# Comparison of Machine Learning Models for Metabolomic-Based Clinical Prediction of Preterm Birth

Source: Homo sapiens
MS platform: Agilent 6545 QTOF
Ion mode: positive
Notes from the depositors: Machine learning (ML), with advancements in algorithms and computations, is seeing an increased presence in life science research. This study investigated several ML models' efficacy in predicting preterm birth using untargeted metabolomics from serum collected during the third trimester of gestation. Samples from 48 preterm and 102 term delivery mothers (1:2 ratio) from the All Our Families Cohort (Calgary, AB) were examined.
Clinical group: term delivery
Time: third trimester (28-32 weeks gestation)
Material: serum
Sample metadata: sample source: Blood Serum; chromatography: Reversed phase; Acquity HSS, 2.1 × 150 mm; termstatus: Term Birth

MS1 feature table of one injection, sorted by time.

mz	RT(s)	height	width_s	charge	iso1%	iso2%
257.099	290	2.7e3	4	-	-	-
215.125	290	2.0e3	4	-	-	-
580.344	290	1.2e3	4	-	-	-
260.138	290	9.6e2	3	-	-	-
951.049	290	9.0e2	12	2	82	-
421.239	290	4.4e3	5	1	18	-
613.339	290	1.2e3	3	1	37	-
594.844	290	8.7e2	15	2	53	-
318.163	290	1.1e3	4	-	-	-
144.549	290	7.4e2	3	-	-	-
271.114	291	3.8e3	6	1	12	-
297.179	291	2.7e3	4	1	15	-
95.085	291	1.3e3	4	-	-	-
455.260	291	8.5e2	3	-	-	-
247.054	291	2.7e3	5	-	-	-
788.465	291	1.7e3	16	1	54	-
233.114	291	9.9e2	6	-	-	-
109.101	291	8.1e2	7	-	-	-
527.817	291	7.3e2	16	2	94	-
461.292	291	1.3e3	12	2	50	-
483.274	291	1.1e3	13	2	54	-
698.405	291	7.3e2	15	-	-	-
957.571	292	2.2e3	17	1	55	-
157.085	292	2.1e3	4	-	-	-
172.133	292	1.3e3	7	-	-	-
137.059	292	1.2e3	3	-	-	-
212.126	292	9.9e2	9	-	-	-
949.545	292	7.9e2	19	-	-	-
317.155	292	1.5e3	10	-	-	-
950.548	292	1.2e3	13	-	-	-
271.060	292	3.3e3	3	1	11	-
231.122	292	1.1e3	6	-	-	-
98.044	292	8.1e2	3	-	-	-
135.091	292	7.4e2	3	-	-	-
229.104	292	5.7e3	6	1	9	-
472.283	292	8.5e2	13	-	-	-
141.536	293	1.4e3	4	-	-	-
372.224	293	1.3e3	4	-	-	-
899.532	293	1.1e3	16	-	-	-
143.070	293	8.6e2	4	-	-	-
352.164	293	2.1e3	3	1	23	-
257.135	293	1.2e3	3	-	-	-
516.826	293	9.7e2	13	-	-	-
295.114	293	8.2e2	6	-	-	-
703.413	294	9.1e2	13	-	-	-
167.106	294	9.0e2	6	-	-	-
363.154	294	8.8e2	4	-	-	-
572.359	294	8.2e2	16	-	-	-
539.311	294	1.1e3	11	-	-	-
182.087	295	1.1e3	9	-	-	-
265.140	295	1.0e3	13	-	-	-
997.578	295	8.9e2	12	-	-	-
182.190	295	2.0e3	3	-	-	-
594.343	295	1.4e3	15	-	-	-
649.877	295	1.2e3	15	-	-	-
227.125	295	1.1e3	15	-	-	-
340.177	295	1.1e3	3	-	-	-
900.528	295	7.7e2	19	-	-	-
217.154	296	5.7e3	4	1	12	-
199.094	296	3.6e3	3	-	-	-
297.093	296	1.7e3	3	-	-	-
387.161	296	2.7e3	4	1	17	-
178.086	297	1.0e3	4	-	-	-
435.218	297	8.4e2	6	-	-	-
169.086	297	1.8e3	4	-	-	-
327.140	297	1.2e3	13	-	-	-
279.181	298	4.3e3	3	1	16	-
140.094	298	3.1e3	3	-	-	-
109.064	298	1.8e3	4	-	-	-
183.101	298	1.2e3	3	-	-	-
121.088	298	1.0e3	3	-	-	-
191.115	298	1.6e3	3	-	-	-
263.124	298	9.1e2	4	-	-	-
210.111	298	7.7e2	7	-	-	-
465.265	298	2.7e3	6	1	20	-
359.166	298	2.0e3	3	1	16	-
124.533	298	8.5e2	4	-	-	-
213.146	299	1.4e3	3	-	-	-
650.381	299	1.1e3	18	-	-	-
165.089	299	8.5e2	8	-	-	-
814.480	299	7.7e2	15	1	65	-
179.064	299	3.1e3	4	1	12	-
705.912	299	1.1e3	14	-	-	-
169.549	300	1.3e3	6	-	-	-
281.098	300	5.1e3	6	1	12	-
231.122	300	3.2e3	4	1	13	-
196.094	300	1.6e3	4	-	-	-
207.098	300	3.0e3	5	-	-	-
164.557	300	1.4e3	4	-	-	-
760.945	300	1.2e3	13	2	96	-
691.412	300	8.3e2	20	-	-	-
705.412	301	1.4e3	16	-	-	-
372.224	301	8.4e2	3	-	-	-
873.015	301	7.4e2	13	-	-	-
362.189	301	1.1e3	3	-	-	-
175.073	301	7.4e2	5	-	-	-
816.479	301	1.5e3	14	2	76	-
817.481	302	8.0e2	17	-	-	-
872.515	302	1.4e3	14	-	-	-
111.080	302	5.1e3	4	1	9	-
153.090	302	2.3e3	9	-	-	-
279.119	302	1.8e3	4	1	19	-
125.541	302	7.9e2	4	-	-	-
148.075	302	7.3e2	4	-	-	-
927.548	303	1.4e3	13	2	75	-
257.099	303	1.1e3	5	-	-	-
171.101	303	1.0e3	8	-	-	-
167.038	303	9.3e2	3	-	-	-
181.083	303	2.1e3	3	-	-	-
114.091	303	1.4e3	3	-	-	-
983.582	303	1.2e3	13	-	-	-
172.076	303	1.2e3	3	-	-	-
429.171	303	1.0e3	6	-	-	-
219.098	304	1.5e3	4	-	-	-
361.182	304	1.7e3	8	-	-	-
872.013	304	1.1e3	12	-	-	-
199.094	304	5.5e3	3	1	10	-
401.176	304	1.9e3	4	1	21	-
188.070	304	7.4e2	4	-	-	-
221.114	305	4.2e3	4	1	12	-
244.107	305	9.2e2	4	-	-	-
928.548	305	8.9e2	15	-	-	-
257.172	305	8.2e2	3	-	-	-
241.104	305	4.4e3	4	1	11	-
124.557	305	3.4e3	7	-	-	-
212.059	305	2.3e3	7	-	-	-
509.291	305	1.6e3	5	-	-	-
983.080	305	8.8e2	13	1	83	-
335.137	306	2.9e3	5	1	18	-
150.090	306	1.8e3	12	-	-	-
317.155	306	1.4e3	3	-	-	-
167.594	306	1.1e3	5	-	-	-
83.085	306	8.8e2	6	-	-	-
104.044	306	2.4e3	7	-	-	-
177.089	306	1.7e3	4	-	-	-
251.184	306	4.8e3	5	-	-	-
145.070	306	2.9e3	5	-	-	-
189.088	307	3.0e3	3	1	11	-
213.146	307	1.3e3	3	-	-	-
259.151	307	9.4e2	4	-	-	-
239.089	307	2.6e3	6	1	11	-
287.145	307	2.0e3	17	-	-	-
221.078	307	7.5e2	9	-	-	-
125.096	308	8.1e2	10	-	-	-
167.070	309	8.7e2	3	-	-	-
157.133	310	3.2e3	3	1	9	-
207.158	310	1.9e3	11	-	-	-
269.099	310	1.7e3	4	-	-	-
291.111	311	2.4e3	10	-	-	-
247.093	311	1.4e3	11	-	-	-
256.165	311	1.1e3	4	-	-	-
405.208	311	1.3e3	8	-	-	-
164.104	312	2.3e3	3	-	-	-
267.156	312	2.3e3	3	1	16	-
131.085	312	7.8e2	3	-	-	-
273.130	312	7.6e2	4	-	-	-
240.120	312	2.6e3	3	-	-	-
553.318	312	9.9e2	5	-	-	-
232.190	312	8.2e2	3	-	-	-
249.109	312	2.9e3	5	-	-	-
224.125	312	1.4e3	3	-	-	-
263.124	313	2.0e3	3	1	17	-
436.258	313	1.2e3	7	-	-	-
123.057	314	1.7e3	10	-	-	-
208.130	314	1.6e3	4	-	-	-
135.044	314	1.4e3	4	-	-	-
167.106	314	1.1e3	4	-	-	-
107.512	314	7.8e2	4	-	-	-
272.200	314	2.5e3	3	1	28	-
173.080	314	9.2e2	3	-	-	-
217.106	315	2.6e3	4	-	-	-
312.142	315	1.3e3	4	-	-	-
317.192	315	4.2e3	9	1	16	-
698.784	315	3.9e3	4	2	67	-
709.775	316	4.5e3	3	2	69	-
283.114	316	3.5e3	5	1	13	-
717.758	316	3.3e3	3	2	65	-
720.766	316	3.0e3	4	2	65	-
130.123	316	3.3e3	3	-	-	-
386.240	317	8.2e2	4	-	-	-
297.130	317	3.8e3	5	1	13	-
321.130	317	1.9e3	8	1	19	-
223.072	318	2.6e3	6	2	18	-
383.202	318	2.0e3	4	-	-	-
251.088	318	9.7e2	6	-	-	-
353.119	318	2.2e3	3	1	17	-
295.150	318	2.7e3	12	1	21	-
389.179	319	1.9e3	7	-	-	-
172.133	319	7.6e2	4	-	-	-
239.126	319	1.9e3	5	-	-	-
337.124	319	9.2e2	4	-	-	-
210.110	319	8.0e2	4	-	-	-
479.281	320	4.4e3	7	1	23	-
327.140	320	2.3e3	4	1	18	-
287.124	320	1.1e3	4	-	-	-
186.148	320	1.5e3	4	-	-	-
228.128	320	8.7e2	6	-	-	-
197.078	321	1.3e3	3	-	-	-
149.045	321	1.1e3	4	-	-	-
231.023	321	9.9e2	3	-	-	-
